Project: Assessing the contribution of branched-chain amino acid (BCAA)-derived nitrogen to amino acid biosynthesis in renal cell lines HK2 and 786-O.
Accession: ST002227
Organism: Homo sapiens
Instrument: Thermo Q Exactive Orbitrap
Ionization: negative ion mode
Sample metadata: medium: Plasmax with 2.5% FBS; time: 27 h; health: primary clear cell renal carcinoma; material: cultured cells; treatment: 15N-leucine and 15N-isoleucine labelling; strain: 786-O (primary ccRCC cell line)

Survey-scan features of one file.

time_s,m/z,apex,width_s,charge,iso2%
436,76.970,1.7e5,10,-,-
436,185.154,1.2e5,201,-,-
436,287.101,9.6e4,13,-,-
436,147.029,8.4e4,14,-,-
436,204.087,7.0e4,11,-,-
436,75.008,7.0e4,28,-,-
436,341.171,6.3e4,15,-,-
436,233.102,6.0e4,20,-,-
436,99.008,5.1e4,10,-,-
436,220.118,5.0e4,16,-,-
436,176.825,4.6e4,29,-,-
437,160.097,1.6e5,18,-,-
437,158.982,9.5e4,18,-,-
437,83.014,6.0e4,18,-,-
437,286.999,5.9e4,9,-,-
437,219.209,5.4e4,24,-,-
438,202.048,9.6e4,15,-,-
438,199.804,7.9e4,18,-,-
438,399.129,6.0e4,16,-,-
438,240.022,5.1e4,20,-,-
439,114.056,6.3e5,62,-,-
439,124.121,3.0e5,30,-,-
439,206.103,8.8e4,18,-,-
439,256.236,8.7e4,98,-,-
441,135.030,8.1e5,11,-,-
441,121.029,7.5e5,43,-,-
441,146.024,2.3e5,205,-,-
441,141.016,9.1e4,15,-,-
441,176.843,5.4e4,16,-,-
441,264.947,5.0e4,11,-,-
441,198.975,4.7e4,10,-,-
442,85.029,3.1e5,11,-,-
442,76.970,2.0e5,8,-,-
442,185.006,5.3e4,16,-,-
443,213.185,6.9e4,120,-,-
443,214.070,5.2e4,51,-,-
443,202.997,5.1e4,13,-,-
444,96.977,2.2e5,32,-,-
444,219.164,9.4e4,94,-,-
444,219.186,9.3e4,113,-,-
444,94.993,5.1e4,11,-,-
444,149.045,4.7e4,9,-,-
446,346.878,1.3e5,27,-,-
446,172.142,7.2e4,110,-,-
446,167.027,5.1e4,15,-,-
447,112.017,3.3e5,11,-,-
447,90.971,2.7e5,21,-,-
447,348.875,5.0e4,34,-,-
448,129.092,6.6e5,53,-,-
448,335.049,5.1e5,14,1,-
448,115.040,2.3e5,118,-,-
448,168.018,1.5e5,20,-,-
448,199.133,6.3e4,36,-,-
450,102.056,3.4e5,28,-,-
450,166.013,2.5e5,22,-,-
450,165.005,2.3e5,25,-,-
450,114.936,1.6e5,18,-,-
450,122.033,8.5e4,112,-,-
450,284.267,6.9e4,108,-,-
450,230.016,4.7e4,20,-,-
451,124.122,2.4e5,63,-,-
451,224.979,1.2e5,15,-,-
451,213.783,1.1e5,23,-,-
451,177.091,8.9e4,200,-,-
451,219.142,4.8e4,12,-,-
452,95.980,3.0e5,14,-,-
452,76.970,2.1e5,9,-,-
452,183.015,1.3e5,25,-,-
452,189.002,1.1e5,17,-,-
452,180.926,1.0e5,36,-,-
452,211.786,6.6e4,22,-,-
453,165.040,5.5e5,185,-,-
453,103.999,3.8e5,15,-,-
453,85.029,3.1e5,41,-,-
453,139.026,9.3e4,19,-,-
453,286.890,6.9e4,37,-,-
453,228.995,5.2e4,18,-,-
455,102.056,5.6e5,5,-,-
455,215.781,7.7e4,28,-,-
455,365.888,5.2e4,27,-,-
455,152.071,4.9e4,32,-,-
457,119.947,1.2e5,57,-,-
457,352.862,6.1e4,30,-,-
459,246.897,9.2e4,27,-,-
462,116.928,3.9e5,23,-,-
462,94.993,7.0e4,5,-,-
464,259.058,1.1e5,25,-,-
465,103.999,4.1e5,13,-,-
465,203.053,7.6e4,20,-,-
465,103.059,6.2e4,25,-,-
467,218.051,1.8e5,23,-,-
467,260.997,1.5e5,28,-,-
467,160.014,6.3e4,16,-,-
467,261.055,5.4e4,21,-,-
469,89.024,2.1e5,18,-,-
469,262.995,1.4e5,28,-,-
469,121.944,4.7e4,53,-,-
471,84.009,3.8e5,47,-,-
471,244.067,1.2e5,30,-,-
471,219.209,4.7e4,15,-,-
472,164.038,1.2e5,20,-,-
474,225.795,1.9e5,64,-,-
475,253.092,8.3e4,22,-,-
475,250.036,4.7e4,69,-,-
478,80.917,1.4e5,42,-,-
478,289.069,5.7e4,20,-,-
479,133.087,7.8e4,107,-,-
480,103.999,4.2e5,10,-,-
480,227.793,5.9e4,57,-,-
481,116.928,5.9e5,22,-,-
481,267.024,1.2e5,20,-,-
481,94.977,5.1e4,43,-,-
483,289.006,5.6e4,14,-,-
483,261.149,4.6e4,46,-,-
484,146.965,4.0e5,23,-,-
485,142.050,5.1e4,23,-,-
486,103.999,4.3e5,8,-,-
486,221.800,2.6e5,86,-,-
488,173.092,1.3e5,20,-,-
488,219.209,4.7e4,30,-,-
489,80.917,1.5e5,10,-,-
490,84.009,3.7e5,11,-,-
491,96.977,2.6e5,48,-,-
493,223.798,3.3e5,69,-,-
493,76.970,2.5e5,33,-,-
493,142.917,9.5e4,76,-,-
493,206.046,7.9e4,84,-,-
493,219.184,7.8e4,105,-,-
493,265.147,7.0e4,71,-,-
494,125.900,7.3e5,100,-,-
494,170.996,4.0e5,42,-,-
494,162.960,2.9e5,67,-,-
494,272.921,5.5e4,41,-,-
494,194.939,5.4e4,57,-,-
494,101.981,5.2e4,43,-,-
495,129.092,6.4e5,38,-,-
495,146.965,4.7e5,14,-,-
495,78.919,1.6e5,48,-,-
495,140.919,9.3e4,74,-,-
497,312.914,9.4e4,46,-,-
497,155.107,7.9e4,138,-,-
497,330.861,7.2e4,66,-,-
497,115.053,4.8e4,11,-,-
498,332.859,8.9e4,61,-,-
498,273.882,7.1e4,60,-,-
498,328.878,5.9e4,50,-,-
499,85.029,2.9e5,8,-,-
499,80.917,2.0e5,23,-,-
499,294.903,1.7e5,62,-,-
499,252.883,1.6e5,95,-,-
499,117.928,8.4e4,79,-,-
499,174.961,6.5e4,56,-,-
500,334.896,2.0e5,58,-,-
502,146.965,4.3e5,11,-,-
502,184.967,1.7e5,83,-,-
503,400.867,1.1e5,58,-,-
503,140.978,8.9e4,79,-,-
503,131.046,4.7e4,19,-,-
504,228.931,3.9e5,64,-,-
504,76.970,2.4e5,6,-,-
504,206.949,1.1e5,50,-,-
504,132.923,7.1e4,92,-,-
504,350.860,5.3e4,47,-,-
505,166.957,1.0e5,89,-,-
505,94.992,7.4e4,10,-,-
505,314.930,5.1e4,50,-,-
507,85.029,2.7e5,5,-,-
507,310.901,1.9e5,62,-,-
507,268.924,7.6e4,48,-,-
507,312.011,6.4e4,53,-,-
508,116.928,6.7e5,30,-,-
508,84.009,4.0e5,19,-,-
508,102.056,3.9e5,6,-,-
508,96.977,2.7e5,11,-,-
508,254.881,1.7e5,93,-,-
508,234.921,1.3e5,64,-,-
508,167.057,1.2e5,194,-,-
508,301.071,7.3e4,95,-,-
508,262.907,5.6e4,46,-,-
509,169.833,2.7e5,4,-,-
509,167.836,2.1e5,5,-,-
509,183.082,1.6e5,5,-,-
509,171.831,1.5e5,4,-,-
509,275.053,1.2e5,25,-,-
509,277.050,5.0e4,22,-,-
511,180.812,1.4e5,124,-,-
511,391.907,5.8e4,39,-,-
512,154.947,8.8e5,46,-,-
512,188.939,1.5e5,67,-,-
512,302.072,8.8e4,34,-,-
512,219.143,4.9e4,48,-,-
513,103.999,4.6e5,19,-,-
513,118.051,1.4e5,5,-,-
513,116.934,1.2e5,190,-,-
513,93.019,1.1e5,109,-,-
513,292.891,9.7e4,66,-,-
513,155.946,9.5e4,50,-,-
513,94.983,5.8e4,27,-,-
513,134.973,5.0e4,61,-,-
514,146.965,3.5e5,20,-,-
514,178.815,2.8e5,126,-,-
514,119.035,9.4e4,34,-,-
514,244.905,4.6e4,42,-,-
516,176.817,1.8e5,123,-,-
516,109.052,5.7e4,61,-,-
516,377.982,5.5e4,50,-,-
516,239.076,5.2e4,29,-,-
517,76.970,2.5e5,6,-,-
518,121.029,8.2e5,62,-,-
518,173.957,4.6e5,61,-,-
518,233.924,1.8e5,71,-,-
518,222.914,6.6e4,64,-,-
518,196.903,5.3e4,67,-,-
519,78.919,1.5e5,15,-,-
519,211.001,6.1e4,22,-,-
521,258.981,2.8e5,28,-,-
521,313.930,2.7e5,69,-,-
521,119.054,2.2e5,5,-,-
521,333.049,1.1e5,19,-,-
521,149.045,6.2e4,36,-,-
523,371.065,5.1e4,15,-,-
525,102.056,3.4e5,8,-,-
525,260.979,2.5e5,31,-,-
525,158.043,2.2e5,13,-,-
525,93.001,2.1e5,103,-,-
525,80.917,1.8e5,13,-,-
525,202.033,1.1e5,11,-,-
525,285.989,9.8e4,12,-,-
525,94.993,8.8e4,38,-,-
525,351.961,8.3e4,10,-,-
525,457.925,5.1e4,6,-,-
525,219.207,4.7e4,18,-,-
525,391.953,4.7e4,8,-,-
525,176.009,4.7e4,10,-,-
526,203.028,4.4e5,12,-,-
526,84.009,4.3e5,17,-,-
526,76.970,2.5e5,18,-,-
526,113.024,1.5e5,48,-,-
526,245.996,1.0e5,12,-,-
526,180.025,5.8e4,10,-,-
526,358.135,5.5e4,13,-,-
526,199.097,4.9e4,19,-,-
527,300.129,4.7e4,8,-,-
527,276.931,4.6e4,67,-,-
528,103.999,5.3e5,28,-,-
528,212.834,4.5e5,148,-,-
528,369.993,4.2e5,11,1,9
528,293.015,2.1e5,11,1,-
528,78.919,1.6e5,10,-,-
528,294.012,1.5e5,13,-,-
528,351.982,1.0e5,13,-,-
528,287.029,6.7e4,6,-,-
530,265.047,8.4e5,9,1,4
530,129.092,6.9e5,61,-,-
530,335.935,8.2e4,9,-,-
530,392.993,7.7e4,5,-,-
531,135.970,1.6e5,200,-,-
531,290.088,1.1e5,15,-,-
531,119.048,7.6e4,8,-,-
532,214.832,4.9e5,152,-,-
532,327.021,6.4e4,6,-,-
532,434.025,5.4e4,9,-,-
532,383.113,5.1e4,13,-,-
534,114.936,2.2e5,91,-,-
534,364.091,1.3e5,38,-,-
534,121.066,6.6e4,13,-,-
534,210.980,5.3e4,20,-,-
534,454.926,4.8e4,10,-,-
535,272.999,4.2e5,23,-,-
535,85.029,3.5e5,177,-,-
535,79.957,2.4e5,13,-,-
535,564.996,2.3e5,19,-,-
535,334.081,1.7e5,10,-,-
535,417.187,1.1e5,20,-,-
535,79.956,8.3e4,8,-,-
535,244.170,7.6e4,5,-,-
535,219.143,5.4e4,16,-,-
535,415.102,5.2e4,9,-,-
536,124.002,8.5e5,9,-,-
536,308.098,3.2e5,19,1,-
536,92.021,1.8e5,180,-,-
536,239.059,1.2e5,199,-,-
536,194.082,9.3e4,115,-,-
536,260.128,8.8e4,140,-,-
536,223.028,7.6e4,46,-,-
536,88.004,4.9e4,7,-,-
536,153.092,4.7e4,49,-,-
537,134.894,2.4e5,5,-,-
537,335.095,1.6e5,23,-,-
537,124.000,1.6e5,28,-,-
537,690.011,1.4e5,18,-,-
537,219.166,8.1e4,27,-,-
537,396.018,7.8e4,13,-,-
537,183.082,7.7e4,6,-,-
537,94.030,6.5e4,112,-,-
537,181.965,5.8e4,22,-,-
539,305.074,2.0e5,25,-,-
539,711.993,9.9e4,19,-,-
539,479.923,8.2e4,13,-,-
539,123.989,8.0e4,11,-,-
539,435.915,7.4e4,10,-,-
539,273.007,7.0e4,23,-,-
539,128.007,4.8e4,5,-,-
539,566.992,4.7e4,9,-,-
540,138.019,6.0e5,222,-,-
540,298.971,4.1e5,24,1,-
540,377.945,2.1e5,25,-,-
540,205.159,1.6e5,203,-,-
540,646.047,1.5e5,13,-,-
540,213.078,1.2e5,204,-,-
540,624.065,8.5e4,8,-,-
540,304.979,5.6e4,9,-,-
540,433.113,5.0e4,9,-,-
541,543.014,2.7e5,16,-,-
541,521.032,2.6e5,14,1,20
541,357.939,1.7e5,22,1,15
541,401.945,1.4e5,15,-,-
541,286.977,7.3e4,13,-,-
541,167.997,5.9e4,13,-,-
541,226.108,5.1e4,9,-,-
542,125.006,8.4e5,20,-,-
542,163.999,7.5e5,20,-,-
542,79.957,3.2e5,10,-,-
542,207.989,2.7e5,22,-,-
542,216.830,2.2e5,151,-,-
542,499.050,1.8e5,14,-,-
542,668.029,1.4e5,13,-,-
542,141.092,1.2e5,204,-,-
542,197.975,1.2e5,19,-,-
542,242.103,1.1e5,130,-,-
542,113.061,9.3e4,199,-,-
542,382.047,8.1e4,10,-,-
542,545.010,5.7e4,13,-,-
542,749.079,4.8e4,9,-,-
544,124.001,3.2e5,23,-,-
544,124.015,1.9e5,14,-,-
544,124.017,1.4e5,14,-,-
544,207.102,1.2e5,206,-,-
544,219.184,8.1e4,30,-,-
544,121.991,7.6e4,16,-,-
544,229.971,7.5e4,29,-,-
544,138.860,6.5e4,9,-,-
544,362.138,5.9e4,10,-,-
544,136.891,5.9e4,14,-,-
544,417.205,4.6e4,19,-,-
545,310.996,2.1e5,25,-,-
545,123.996,1.6e5,15,-,-
545,123.969,1.5e5,8,-,-
545,123.998,1.3e5,16,-,-
545,106.981,1.2e5,19,-,-
545,124.044,9.9e4,13,-,-
546,299.968,4.1e5,24,-,-
546,125.004,4.0e5,19,-,-
546,418.000,3.3e5,22,1,-
546,76.970,2.5e5,10,-,-
546,457.992,1.7e5,23,-,-
546,306.066,8.8e4,29,-,-
546,139.023,5.6e4,34,-,-
546,124.031,5.1e4,8,-,-
547,124.021,3.4e5,6,-,-
547,272.007,1.7e5,24,-,-
547,453.926,1.4e5,27,-,-
547,247.981,1.2e5,28,-,-
547,94.993,1.1e5,15,-,-
547,523.964,1.0e5,15,-,-
547,169.065,9.3e4,222,-,-
547,223.133,8.6e4,204,-,-
547,604.988,7.8e4,8,-,-
547,418.190,6.1e4,25,-,-
549,121.029,7.7e5,14,-,-
549,124.024,1.1e5,14,-,-
549,124.026,9.8e4,9,-,-
550,416.960,1.1e5,15,-,-
550,507.148,7.0e4,14,-,-
550,123.967,6.9e4,19,-,-
550,114.901,6.3e4,30,-,-
550,172.954,5.8e4,13,-,-
550,141.011,5.5e4,11,-,-
550,278.981,4.8e4,17,-,-
550,194.049,4.7e4,9,-,-
551,436.112,2.6e5,20,1,-
551,376.967,2.0e5,17,-,-
551,168.050,1.0e5,73,-,-
551,211.133,8.4e4,208,-,-
551,172.142,7.6e4,34,-,-
551,670.959,6.2e4,9,-,-
553,260.979,2.7e5,15,-,-
553,252.883,1.5e5,18,-,-
553,207.829,1.0e5,87,-,-
553,330.861,7.7e4,10,-,-
553,126.905,6.3e4,100,-,-
553,563.956,5.8e4,15,-,-
553,311.901,5.6e4,10,-,-
554,116.928,7.1e5,14,-,-
554,103.999,5.3e5,9,-,-
554,272.883,3.4e5,22,-,-
554,96.977,2.8e5,43,-,-
554,313.930,2.8e5,20,-,-
554,80.917,2.0e5,27,-,-
554,269.963,1.8e5,17,-,-
